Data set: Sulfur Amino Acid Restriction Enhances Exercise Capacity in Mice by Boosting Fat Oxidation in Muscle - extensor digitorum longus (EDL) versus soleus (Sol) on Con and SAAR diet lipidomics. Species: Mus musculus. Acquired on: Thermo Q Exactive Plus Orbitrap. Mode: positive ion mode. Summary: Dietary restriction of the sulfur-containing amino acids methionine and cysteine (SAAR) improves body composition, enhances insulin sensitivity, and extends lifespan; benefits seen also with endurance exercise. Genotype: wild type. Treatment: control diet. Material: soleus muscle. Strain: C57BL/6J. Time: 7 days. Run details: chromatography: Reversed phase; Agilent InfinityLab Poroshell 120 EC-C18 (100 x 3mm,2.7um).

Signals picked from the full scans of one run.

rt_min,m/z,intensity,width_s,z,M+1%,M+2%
17.86,670.598,5.1e6,11,1,47,10
17.88,880.759,3.8e7,11,1,61,18
17.88,914.780,1.3e7,18,1,60,-
17.91,910.749,4.8e6,15,1,61,-
17.93,734.628,9.5e7,10,1,51,13
17.93,804.706,7.8e6,10,1,56,15
17.95,696.613,2.0e7,10,1,47,12
17.98,906.775,1.0e8,13,1,62,21
17.98,860.733,6.9e6,21,1,59,-
18.00,746.628,1.2e7,10,1,53,11
18.02,836.733,3.9e6,32,1,59,-
18.07,932.790,1.1e8,13,1,63,23
18.07,722.628,1.4e7,11,1,47,11
18.07,760.644,1.2e7,13,1,54,16
18.09,890.780,1.9e7,25,1,61,-
18.09,772.644,7.0e6,10,1,52,11
18.09,937.745,4.1e6,14,1,60,-
18.09,840.764,4.0e6,10,1,58,17
18.12,684.613,4.4e7,11,-,-,-
18.12,685.620,3.3e7,13,1,23,-
18.12,754.691,5.1e6,10,1,48,16
18.12,883.779,3.8e6,13,1,34,8
18.14,916.795,1.6e7,20,1,63,-
18.14,886.749,1.3e7,19,1,60,-
18.16,866.780,1.6e7,11,1,62,18
18.19,766.691,5.7e6,11,1,50,-
18.19,958.806,4.3e6,14,1,69,-
18.21,710.628,1.5e8,11,1,49,12
18.21,780.706,1.7e7,11,1,51,15
18.21,912.764,1.3e7,17,1,67,-
18.21,909.794,1.1e7,15,1,30,8
18.21,786.659,8.9e6,14,1,55,15
18.21,794.722,7.7e6,11,1,56,14
18.21,792.706,7.0e6,14,1,51,-
18.26,647.459,5.3e8,10,1,46,11
18.26,892.795,1.7e7,20,1,59,-
18.26,699.547,5.7e6,10,1,54,-
18.30,736.644,1.2e8,11,1,49,13
18.30,862.749,1.1e7,32,1,59,-
18.30,806.722,1.1e7,11,1,56,18
18.30,627.463,5.0e6,15,1,42,-
18.30,820.738,4.6e6,11,1,57,-
18.32,818.721,4.2e6,13,1,53,-
18.35,809.489,1.7e7,13,1,40,7
18.35,748.644,1.1e7,18,1,51,-
18.35,918.810,9.7e6,25,1,62,-
18.39,935.809,1.2e7,17,1,32,-
18.39,800.723,5.9e6,61,1,51,-
18.39,832.738,4.8e6,13,1,61,15
18.42,762.660,6.1e7,13,1,54,14
18.42,774.660,5.4e6,21,1,55,-
18.44,888.764,2.0e7,24,1,62,-
18.44,724.644,5.8e6,13,1,46,11
18.49,960.822,5.5e6,13,1,67,25
18.51,788.676,7.7e7,10,1,54,15
18.51,828.649,1.2e7,7,1,60,18
18.51,338.341,7.1e6,188,1,23,-
18.51,858.753,3.9e6,10,1,61,-
18.53,712.644,2.0e7,10,1,48,12
18.53,750.660,1.2e7,11,1,51,13
18.56,914.780,1.8e7,20,1,64,-
18.56,776.676,1.1e7,14,1,51,-
18.56,894.811,6.3e6,11,1,61,20
18.58,738.660,5.9e7,14,1,55,14
18.58,641.478,5.0e6,20,-,-,-
18.58,808.739,3.8e6,15,1,57,-
18.60,817.607,1.2e7,13,1,57,18
18.63,812.655,7.2e8,10,1,60,18
18.63,795.629,1.0e8,10,1,59,18
18.63,882.732,5.8e7,11,1,65,22
18.63,868.716,2.1e7,10,1,66,20
18.63,896.747,1.8e7,10,1,60,22
18.63,894.732,1.3e7,10,1,67,-
18.63,840.684,9.8e6,10,1,64,21
18.63,877.680,5.5e6,11,1,79,22
18.70,802.692,1.2e7,14,1,54,-
18.72,764.675,1.8e8,10,1,53,15
18.72,814.686,2.5e7,17,1,64,17
18.72,820.736,3.8e6,18,1,61,-
18.74,828.705,2.2e7,13,1,57,16
18.74,834.753,1.2e7,11,1,56,18
18.74,727.578,5.9e6,8,1,52,17
18.79,840.705,2.8e7,18,1,62,-
18.79,846.753,7.9e6,13,1,59,-
18.79,864.706,6.1e6,11,1,63,-
18.81,790.691,2.8e8,10,1,54,16
18.81,860.768,1.7e7,11,1,57,19
18.81,837.520,9.7e6,10,1,45,8
18.81,752.675,8.2e6,11,1,49,12
18.84,917.798,8.8e6,24,-,-,-
18.86,854.721,2.7e7,10,1,60,18
18.91,866.721,3.5e7,15,1,61,-
18.91,778.691,2.3e7,11,1,52,14
18.91,872.768,1.0e7,15,1,57,-
18.91,655.493,6.2e6,15,1,47,10
18.91,821.660,3.7e6,10,1,64,16
18.93,816.707,4.2e8,11,1,56,17
18.93,886.784,2.6e7,10,1,62,19
18.93,898.784,9.5e6,14,1,64,-
18.93,802.739,7.3e6,145,1,59,-
18.93,774.707,4.1e6,173,1,52,-
18.95,740.675,3.8e7,10,1,49,13
18.95,788.723,1.3e7,173,1,54,-
18.95,810.754,3.8e6,10,1,56,16
18.98,804.707,4.9e7,10,1,52,16
19.02,766.691,2.0e8,8,1,54,15
19.02,892.737,4.3e7,17,1,62,1
19.02,836.769,1.8e7,8,1,59,15
19.02,850.784,9.1e6,8,1,64,17
19.02,822.753,5.6e6,8,1,62,-
19.02,916.737,5.0e6,11,1,71,-
19.05,842.722,3.0e8,10,1,59,19
19.05,912.800,1.6e7,10,1,61,-
19.05,924.800,5.9e6,14,1,56,-
19.07,830.722,8.1e7,10,1,57,17
19.07,848.768,1.1e7,13,1,59,-
19.12,792.707,4.4e8,11,1,55,16
19.12,862.784,3.5e7,10,1,63,18
19.12,876.799,1.9e7,10,1,64,19
19.14,868.737,2.7e8,10,1,61,20
19.14,952.831,5.3e6,10,1,66,-
19.16,856.737,3.4e7,10,1,61,17
19.16,938.815,1.1e7,10,1,60,-
19.16,547.471,5.0e6,17,1,39,8
19.18,818.723,7.7e8,10,1,56,18
19.18,888.800,5.4e7,10,1,64,20
19.18,902.815,2.8e7,8,1,62,20
19.18,874.784,2.0e7,13,1,57,-
19.21,780.707,7.2e6,10,1,49,17
19.25,894.753,2.3e8,10,1,62,21
19.25,964.831,6.4e6,10,1,67,26
19.28,918.752,2.4e7,11,1,66,-
19.28,900.799,1.9e7,14,1,63,-
19.28,573.487,5.4e6,17,1,37,-
19.30,844.738,8.9e8,10,1,59,18
19.30,914.815,5.4e7,11,1,68,22
19.30,928.831,2.9e7,10,1,64,22
19.30,806.722,2.6e7,8,1,54,15
19.30,880.715,1.7e7,8,1,75,21
19.32,882.751,7.1e6,11,1,60,-
19.35,768.706,2.8e7,8,1,54,16
19.37,832.738,4.0e7,10,1,57,18
19.37,926.815,1.8e7,14,1,69,-
19.39,870.754,8.9e8,10,1,61,20
19.39,940.831,4.6e7,10,1,65,22
19.39,954.846,2.2e7,10,1,70,23
19.39,944.768,1.4e7,8,1,65,-
19.39,952.830,9.4e6,14,1,73,-
19.42,794.722,1.8e8,8,1,56,16
19.42,864.801,2.1e7,8,1,57,18
19.42,878.815,1.1e7,8,1,60,20
19.42,850.785,5.1e6,7,1,54,-
19.49,858.753,2.7e7,11,1,62,18
19.49,599.502,3.7e6,15,1,40,8
19.51,896.769,5.6e8,10,1,63,22
19.51,820.738,3.9e8,10,1,57,17
19.51,890.816,3.8e7,10,1,63,19
19.51,904.830,2.1e7,10,1,61,21
19.51,966.846,2.0e7,8,1,70,22
19.51,980.862,9.6e6,8,1,62,23
19.51,876.799,8.5e6,13,1,62,-
19.58,920.768,2.4e7,18,1,65,-
19.60,846.754,8.0e8,8,1,58,18
19.60,916.831,6.5e7,10,1,65,22
19.60,930.846,3.4e7,10,1,68,21
19.60,884.768,1.5e7,10,1,63,18
19.60,902.815,1.5e7,11,-,-,-
19.60,808.738,5.2e6,10,1,61,17
19.65,573.487,4.1e6,11,1,45,-
19.67,928.831,2.0e7,13,1,63,-
19.67,946.784,1.2e7,11,1,66,-
19.70,872.770,8.9e8,10,1,61,20
19.70,942.846,6.1e7,10,1,68,24
19.70,956.862,3.4e7,10,1,67,25
19.70,834.754,1.3e7,11,1,63,17
19.74,954.846,1.1e7,15,1,75,-
19.77,796.738,1.8e7,10,1,56,17
19.79,601.518,4.1e6,17,-,-,-
19.81,898.785,7.4e8,11,1,63,21
19.81,968.862,3.5e7,10,1,68,22
19.81,860.769,2.9e7,11,1,55,19
19.81,982.878,1.6e7,10,1,76,24
19.81,980.862,5.0e6,10,1,71,-
19.84,822.754,2.1e8,10,1,58,17
19.84,892.832,3.0e7,8,1,58,16
19.84,906.845,1.5e7,8,1,62,20
19.84,878.816,5.6e6,8,1,68,-
19.88,886.784,2.9e7,10,1,64,19
19.88,922.783,2.1e7,24,1,67,-
19.88,549.487,5.4e6,10,1,39,9
19.91,918.846,6.1e7,10,1,66,22
19.91,924.799,2.7e7,13,1,64,-
19.91,904.830,1.3e7,11,1,62,-
19.93,848.770,6.9e8,10,1,59,19
19.93,932.862,3.5e7,10,1,66,22
19.93,948.799,9.2e6,14,1,67,-
19.95,575.502,8.8e6,13,1,39,7
19.98,912.799,4.3e6,11,1,65,27
20.00,874.786,8.5e8,11,1,61,20
20.02,944.862,6.3e7,11,1,67,22
20.02,958.877,3.5e7,11,1,67,22
20.02,930.846,1.4e7,15,1,71,-
20.05,836.769,5.1e6,13,1,54,22
20.07,957.865,8.3e6,14,-,-,-
20.12,970.878,4.3e7,10,1,70,23
20.12,984.894,2.0e7,10,1,68,26
20.12,601.518,6.7e6,13,1,46,6
20.14,900.801,7.7e8,13,1,63,21
20.14,862.785,2.5e7,11,1,59,18
20.14,982.878,4.8e6,14,-,-,-
20.21,894.848,2.1e7,8,1,57,20
20.21,908.861,1.0e7,8,1,66,17
20.23,824.769,1.6e8,7,1,58,17
20.23,926.815,9.5e7,8,1,65,22
20.23,888.800,5.9e7,7,1,61,18
20.23,551.503,7.7e6,8,1,41,9
20.23,950.815,7.2e6,18,1,65,-
20.26,850.785,7.1e8,8,1,59,19
20.26,920.862,6.4e7,8,1,64,22
20.26,934.878,3.5e7,10,1,61,20
20.26,906.846,1.3e7,8,1,63,-
20.28,914.815,1.6e7,11,1,63,-
20.30,577.518,1.5e7,13,1,38,9
20.33,876.801,7.3e8,13,1,62,20
20.33,932.862,1.6e7,14,1,60,-
20.35,946.878,5.8e7,14,1,67,22
20.35,960.893,3.3e7,14,1,61,-
20.42,603.534,1.0e7,17,1,41,8
20.47,959.881,1.1e7,18,-,-,-
20.49,902.817,8.6e8,15,1,63,-
20.49,972.894,5.0e7,15,1,67,-
20.49,906.826,6.6e6,15,1,13,-
20.51,986.909,2.1e7,17,1,65,-
20.54,952.831,4.9e6,22,1,80,-
20.56,864.801,3.0e7,11,1,60,18
20.56,984.895,1.0e7,15,1,73,-
20.58,928.831,3.4e8,11,1,65,24
20.60,890.817,1.3e8,11,1,60,20
20.60,908.804,6.2e6,10,1,63,-
20.60,666.617,3.9e6,8,1,43,11
20.63,834.790,7.3e6,10,1,60,16
20.65,916.831,1.1e8,10,1,66,23
20.65,954.846,3.6e7,10,1,69,23
20.65,922.878,2.2e7,8,1,61,18
20.65,858.790,4.0e6,8,1,53,-
20.67,852.801,2.3e8,8,1,59,18
20.67,936.893,1.0e7,8,1,66,23
20.67,908.863,4.4e6,8,1,62,21
20.70,860.806,8.9e6,10,1,62,18
20.72,934.878,1.6e7,11,1,66,-
20.72,579.534,5.0e6,13,1,43,9
20.74,878.817,7.2e8,11,1,61,19
20.74,948.894,5.5e7,10,1,63,22
20.74,962.909,2.7e7,11,1,64,23
20.74,577.518,5.2e6,11,1,46,-
20.77,942.846,8.2e6,15,1,60,-
20.79,605.549,8.2e6,14,1,44,8
20.81,904.832,7.7e8,14,1,63,21
20.84,974.909,4.4e7,13,1,67,23
20.84,988.925,1.8e7,13,1,61,22
